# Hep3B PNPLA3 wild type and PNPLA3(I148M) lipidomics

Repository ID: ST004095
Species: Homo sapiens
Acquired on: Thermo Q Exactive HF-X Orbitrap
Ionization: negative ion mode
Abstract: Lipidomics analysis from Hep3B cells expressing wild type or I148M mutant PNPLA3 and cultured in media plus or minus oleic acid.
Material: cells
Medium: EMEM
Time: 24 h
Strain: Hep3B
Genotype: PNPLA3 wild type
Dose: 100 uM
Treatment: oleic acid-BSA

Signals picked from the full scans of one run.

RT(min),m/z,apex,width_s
11.96,801.5654,4.7e6,9
11.98,854.5914,5.0e6,18
11.99,702.5082,2.0e6,11
11.99,832.5108,7.5e5,10
12.01,764.5235,2.3e7,8
12.01,887.5656,1.3e7,7
12.02,955.5529,4.4e5,7
12.03,816.5765,6.0e6,19
12.03,911.5655,8.5e5,6
12.06,766.5387,1.7e7,9
12.09,728.5240,4.5e6,10
12.09,840.5762,6.2e5,17
12.11,722.5134,1.4e6,8
12.15,582.5103,3.4e7,7
12.15,536.5046,2.7e6,7
12.15,778.5388,2.2e6,10
12.15,599.5004,9.5e5,9
12.17,650.4978,1.7e7,8
12.17,752.5239,1.2e7,7
12.17,572.4815,1.5e6,9
12.18,820.5113,4.7e5,7
12.19,748.5294,2.1e6,9
12.22,774.5291,1.5e6,13
12.22,793.6291,7.2e5,42
12.24,813.5972,1.7e6,41
12.24,899.5658,1.3e6,6
12.25,812.5451,9.0e6,11
12.25,836.5443,1.5e6,12
12.33,248.9602,3.4e6,16
12.33,761.5346,5.3e5,13
12.40,687.4972,9.2e5,12
12.40,842.5924,5.1e5,17
12.42,838.5972,4.7e5,11
12.43,676.5134,1.4e6,7
12.43,713.5128,7.2e5,12
12.45,904.6072,1.1e6,7
12.45,843.5884,7.4e5,7
12.46,775.5977,1.4e7,7
12.46,878.5918,3.7e6,6
12.46,913.5810,2.2e6,6
12.46,608.5258,1.9e6,7
12.48,880.6067,4.4e6,7
12.48,740.5239,2.6e6,8
12.48,715.5745,8.5e5,7
12.49,718.5398,2.2e6,7
12.49,846.5483,2.2e6,5
12.49,1509.1582,4.1e5,4
12.51,778.5608,9.7e7,7
12.51,1512.1195,1.1e6,4
12.51,1535.1728,4.3e5,5
12.53,1538.1365,4.5e6,7
12.53,887.5653,3.7e6,7
12.53,793.5568,1.6e6,14
12.53,906.6225,1.2e6,9
12.55,872.5631,5.0e6,14
12.55,797.9678,1.1e6,9
12.55,794.5493,6.8e5,13
12.55,1632.1380,5.1e5,9
12.55,805.1425,4.1e5,7
12.56,804.5763,3.4e8,13
12.56,1564.1519,1.3e7,9
12.56,816.5537,5.8e6,7
12.56,805.6684,1.3e6,13
12.56,811.2676,1.1e6,10
12.56,934.5353,6.5e5,15
12.56,201.1494,6.1e5,11
12.56,812.2834,5.9e5,10
12.56,798.9580,5.5e5,10
12.58,744.5549,7.5e6,11
12.58,804.9918,1.2e6,9
12.58,804.1367,8.7e5,9
12.58,201.1434,6.6e5,13
12.58,804.1822,6.1e5,9
12.58,805.1740,4.3e5,14
12.59,873.5666,2.3e6,15
12.59,804.7157,6.5e5,5
12.61,804.6644,2.5e6,11
12.62,1550.1167,1.4e6,8
12.62,1576.1320,5.0e5,9
12.62,858.5278,4.2e5,5
12.63,790.5397,3.3e7,8
12.63,886.6095,4.7e5,9
12.65,804.4377,4.7e5,6
12.66,214.4433,5.8e5,35
12.68,1590.1675,6.9e6,10
12.68,771.5742,1.9e6,12
12.68,690.5076,1.5e6,6
12.68,1577.1363,5.1e5,10
12.68,830.1735,4.4e5,13
12.69,937.6107,9.0e5,6
12.69,1619.1925,6.9e5,10
12.69,821.5680,3.8e5,20
12.72,830.5921,2.0e8,15
12.72,1616.1831,3.8e6,10
12.72,770.5706,3.5e6,14
12.72,889.5814,1.9e6,7
12.72,838.5604,1.4e6,12
12.72,207.6475,4.0e5,16
12.72,832.0377,3.9e5,11
12.74,960.5508,4.9e5,12
12.75,898.5794,3.2e6,16
12.75,830.5181,1.0e6,12
12.75,772.5773,5.0e5,13
12.76,833.6012,5.9e6,15
12.76,818.5706,2.1e6,9
12.76,831.0329,6.7e5,15
12.76,837.6108,5.0e5,14
12.78,863.5656,8.0e6,6
12.78,801.6133,1.2e6,10
12.78,823.6607,5.3e5,15
12.78,830.7113,4.2e5,10
12.79,716.5239,6.5e7,9
12.79,1476.0988,8.4e5,10
12.79,748.5279,4.7e5,8
12.81,784.5120,1.2e6,8
12.81,813.5469,3.9e5,16
12.82,1502.1160,2.3e6,13
12.82,754.5399,4.0e5,15
12.84,880.6070,1.7e6,22
12.84,1460.0700,7.8e5,7
12.85,1530.1383,1.5e6,9
12.88,872.4977,7.0e5,9
12.88,742.1567,6.7e5,8
12.88,901.5812,5.4e5,8
12.88,742.8943,4.8e5,10
12.90,1486.0844,4.7e6,6
12.90,810.5272,4.4e6,8
12.90,1528.1313,3.4e6,10
12.90,762.5293,1.3e6,11
12.90,1531.1431,4.8e5,9
12.91,742.5398,2.2e8,9
12.91,736.6803,8.3e5,5
12.91,742.9102,7.7e5,10
12.91,1508.0703,3.8e5,7
12.92,748.4692,8.8e5,5
12.92,873.5004,4.4e5,9
12.92,737.6712,4.3e5,8
12.92,749.4867,4.0e5,4
12.94,854.5918,6.7e6,15
12.94,581.5264,6.5e5,20
12.97,792.5546,1.9e7,7
12.97,1510.0841,2.2e6,7
12.97,725.6422,9.0e5,24
12.98,1027.8659,4.5e6,8
12.98,1552.1314,1.4e6,10
12.98,815.5635,9.0e5,9
13.00,896.4976,8.4e5,10
13.00,1095.8529,8.4e5,8
13.00,760.3935,6.1e5,7
13.01,749.5340,2.4e6,7
13.01,889.5825,6.3e5,10
13.01,772.7603,6.1e5,7
13.01,1560.0983,6.0e5,10
13.01,709.6467,3.8e5,17
13.02,766.5397,2.5e8,8
13.02,788.5451,1.7e7,14
13.02,1534.0846,6.3e6,5
13.02,834.5272,4.9e6,10
13.02,1556.0794,1.4e6,6
13.02,1007.8980,1.2e6,7
13.02,1526.1158,9.3e5,9
13.02,582.5294,3.7e5,17
13.04,746.6135,1.0e6,19
13.04,730.6192,6.1e5,20
13.04,880.5253,4.1e5,10
13.05,818.5678,1.3e6,6
13.05,596.5256,8.2e5,8
13.05,726.6457,4.3e5,21
13.05,913.5805,3.9e5,6
13.05,915.5950,3.7e5,7
13.07,801.5651,5.0e5,10
13.10,584.5260,4.7e5,7
13.13,860.5426,5.2e5,8
13.14,775.5501,6.9e6,9
13.15,777.6129,4.8e5,11
13.17,856.6068,2.4e6,35
13.17,814.5606,1.6e6,24
13.26,742.5401,2.4e7,9
13.27,730.5401,1.2e6,12
13.30,1480.8890,4.0e5,6
13.33,801.5733,4.4e5,9
13.36,889.5817,4.5e6,6
13.38,813.5978,1.7e6,20
13.38,797.6036,1.0e6,22
13.38,793.6288,6.8e5,20
13.39,1277.8097,8.0e5,7
13.42,774.5451,1.9e6,7
13.42,754.5396,9.2e5,9
13.43,1150.7472,4.8e5,7
13.48,780.5561,7.0e5,8
13.48,789.6130,4.3e5,15
13.54,792.5788,1.2e6,10
13.54,1124.7313,7.3e5,7
13.62,794.5705,1.7e6,10
13.63,792.5569,2.5e6,6
13.63,756.5554,2.0e6,10
13.63,700.5291,7.6e5,10
13.65,730.5400,4.4e6,9
13.65,819.5966,2.2e6,22
13.65,845.6112,6.5e5,20
13.66,768.5556,1.7e7,8
13.66,836.5426,1.1e6,8
13.68,1176.7628,7.7e5,8
13.69,818.5931,4.4e6,22
13.71,844.6078,1.3e6,20
13.71,882.6235,6.4e5,20
13.72,726.5453,4.2e5,10
13.77,248.9602,5.5e6,57
13.80,820.5968,7.8e5,20
13.80,1261.8151,6.2e5,6
13.83,750.5450,2.1e6,7
13.86,888.6246,1.0e6,8
13.87,780.5556,1.9e6,7
13.87,1014.7104,4.6e5,7
13.89,1150.7473,6.7e5,7
13.90,610.5418,4.6e6,7
13.90,678.5294,4.1e6,7
13.90,776.5609,5.1e5,6
14.03,790.5970,8.2e5,27
14.03,1235.7993,7.9e5,6
14.06,226.9781,5.1e5,27
14.12,794.5711,5.4e6,7
14.14,844.5841,1.0e6,7
14.16,891.5969,6.0e5,6
14.18,768.5554,8.7e6,7
14.18,836.5424,5.4e5,8
14.23,704.5448,1.1e6,6
14.24,829.6445,3.0e6,12
14.24,636.5573,1.5e6,6
14.32,803.6288,3.8e6,20
14.35,800.6263,5.0e5,7
14.36,718.5396,1.6e6,8
14.39,874.5784,4.4e5,14
14.40,770.5708,2.7e7,8
14.40,858.6231,1.9e7,16
14.40,806.5921,8.0e6,14
14.40,838.5582,1.2e6,8
14.40,888.6239,1.1e6,6
14.40,835.6171,9.5e5,26
14.40,795.6366,4.3e5,13
14.42,855.6598,8.6e6,13
14.42,926.6105,9.5e5,19
14.42,923.6467,4.8e5,18
14.45,816.5762,9.3e5,25
14.45,852.6576,5.6e5,7
14.46,832.6078,2.7e7,26
14.46,812.5426,2.7e6,8
14.46,725.6416,6.9e5,24
14.46,1532.1629,4.9e5,9
14.46,874.5127,4.6e5,9
14.46,1558.1772,4.2e5,9
14.48,744.5554,6.1e7,8
14.48,1490.1153,4.6e5,5
14.48,880.5304,4.6e5,9
14.49,842.5916,1.1e6,25
14.51,609.5575,1.2e6,19
14.51,917.6141,3.9e5,6
14.52,820.5865,4.8e6,8
14.52,1381.8563,1.5e6,7
14.52,900.5949,1.4e6,29
14.52,782.5711,5.8e5,8
14.58,1194.7728,1.1e6,7
14.61,846.6009,4.8e5,7
14.64,677.5451,8.8e5,20
14.69,826.6411,4.3e5,8
14.70,829.6446,3.6e6,16
14.70,794.5710,3.1e6,8
14.74,1355.8408,6.6e5,7
14.91,793.6292,6.4e5,42
14.93,1246.7648,7.0e5,7
14.94,1178.7781,6.4e6,7
15.03,770.5710,1.7e6,7
15.05,1482.9041,3.8e5,6
15.06,843.6600,2.1e6,17
15.08,802.5766,7.6e5,7
15.12,1279.8249,7.3e5,6
15.17,1152.7624,3.1e6,7
15.17,639.5207,3.0e6,5
15.17,830.5922,2.7e6,4
15.17,804.5765,2.5e6,4
15.17,742.5397,2.0e6,4
15.17,235.9258,2.0e6,4
15.17,766.5395,1.6e6,4
15.17,231.9313,1.6e6,4
15.17,249.9778,7.2e5,4
15.17,293.1758,6.0e5,13
15.17,299.9190,3.9e5,4
15.17,683.5281,3.7e5,7
15.18,453.4312,4.4e5,11
15.18,1220.7493,4.1e5,7
15.18,495.4783,3.8e5,12
15.20,729.6155,1.5e6,11
15.20,384.9352,8.1e5,12
15.20,242.9433,8.1e5,11
15.20,725.6417,7.4e5,12
15.20,316.9477,6.5e5,9
15.20,481.4625,5.7e5,11
15.20,310.9309,5.4e5,9
15.21,248.9602,1.9e7,12
15.21,665.5365,8.4e6,5
15.21,745.6104,2.7e6,11
15.21,467.4467,6.3e5,11
15.21,378.9183,5.6e5,7
15.21,1286.0730,3.9e5,5
15.23,709.5438,6.5e5,6
15.24,689.5362,7.8e5,4
15.24,228.9054,3.7e5,35
15.26,796.5866,5.3e5,9
15.26,1016.7256,4.8e5,7
15.27,758.5708,4.0e5,12
15.32,822.6025,5.5e5,8
15.32,728.5606,3.9e5,9
15.39,1466.9092,4.5e5,6
15.42,817.6450,8.7e5,21
15.42,226.9781,6.3e5,25
15.47,778.5760,1.3e6,8
15.47,1178.7783,9.1e5,7
15.49,1263.8302,1.1e6,7
15.49,990.7102,4.0e5,7
15.50,732.5765,2.9e6,7
15.50,664.5889,2.2e6,7
15.53,890.6397,1.1e6,6
15.58,706.5606,1.9e6,7
15.58,638.5730,1.7e6,7
15.64,843.6601,1.4e6,14
15.64,872.6170,3.7e5,7
15.66,680.5756,1.1e6,6
15.66,707.5948,8.1e5,6
15.66,1016.7254,6.8e5,6
15.67,758.5918,1.5e7,6
15.68,690.6043,2.0e7,6
15.68,644.5984,1.0e6,6
15.70,854.6728,4.2e6,7
15.70,922.6606,6.6e5,6
15.72,713.6202,1.1e6,11
15.73,638.5729,2.5e6,6
15.73,706.5604,2.0e6,5
15.73,781.6078,7.9e5,12
15.74,813.5978,2.2e6,31
15.74,793.6289,9.6e5,31
15.74,725.6414,7.5e5,18
15.74,987.6331,3.8e5,13
15.76,857.6756,3.6e7,13
15.76,925.6628,3.1e6,14
15.76,797.6555,1.2e6,15
15.76,797.6030,1.2e6,49
15.76,746.6134,8.2e5,26
15.76,993.6502,7.5e5,15
15.82,772.5864,3.5e6,7
15.83,798.6027,4.3e6,9
15.87,664.5887,6.8e6,6
15.87,1166.7779,1.1e6,7
15.87,618.5825,4.3e5,6
15.88,732.5763,4.9e6,6
15.91,828.6574,2.2e6,6
15.91,896.6442,4.2e5,6
15.96,848.6171,2.0e6,6
15.97,860.6385,1.0e6,27
16.01,831.6603,9.3e6,19
16.03,771.6365,4.0e5,19
16.04,886.6545,8.2e5,20
16.06,899.6473,8.0e5,20
16.06,778.6169,4.0e5,5
16.12,1383.8721,1.4e6,6
16.12,705.5766,6.0e5,11
16.12,637.5890,5.1e5,11
16.13,746.5902,3.7e6,5
16.13,678.6043,3.6e6,5
16.13,844.6073,4.2e5,13
16.16,822.6023,2.7e6,6
16.16,854.6730,7.6e5,6
16.18,1196.7886,5.7e5,5
16.22,1206.8097,4.5e5,6
16.33,720.5765,8.8e5,8
16.33,652.5890,8.0e5,10
16.34,859.6874,2.2e6,14
16.34,746.6151,4.9e5,19
16.46,1180.7941,4.8e6,5
16.46,1248.7805,7.6e5,5
16.49,692.6202,6.9e5,5
16.52,842.6731,6.9e5,6
16.52,871.6916,4.1e5,20
16.54,678.6045,2.0e6,6
16.54,746.5895,8.2e5,6
16.65,756.5915,3.7e5,7
16.69,692.6202,3.6e7,5
16.69,760.6076,2.1e7,6
16.69,682.5914,2.5e6,6
16.69,646.6141,1.7e6,6
16.69,709.6105,1.5e6,6
16.69,744.6132,6.8e5,6
16.71,676.6251,1.5e6,5
16.71,1018.7418,5.9e5,10
16.72,806.6003,8.0e5,8
16.75,1011.8713,6.3e5,6
16.77,845.6758,3.1e6,17
16.77,1079.8583,5.2e5,5
16.86,650.6097,8.6e5,5
16.86,718.5973,6.7e5,5
16.87,666.6047,8.2e6,5
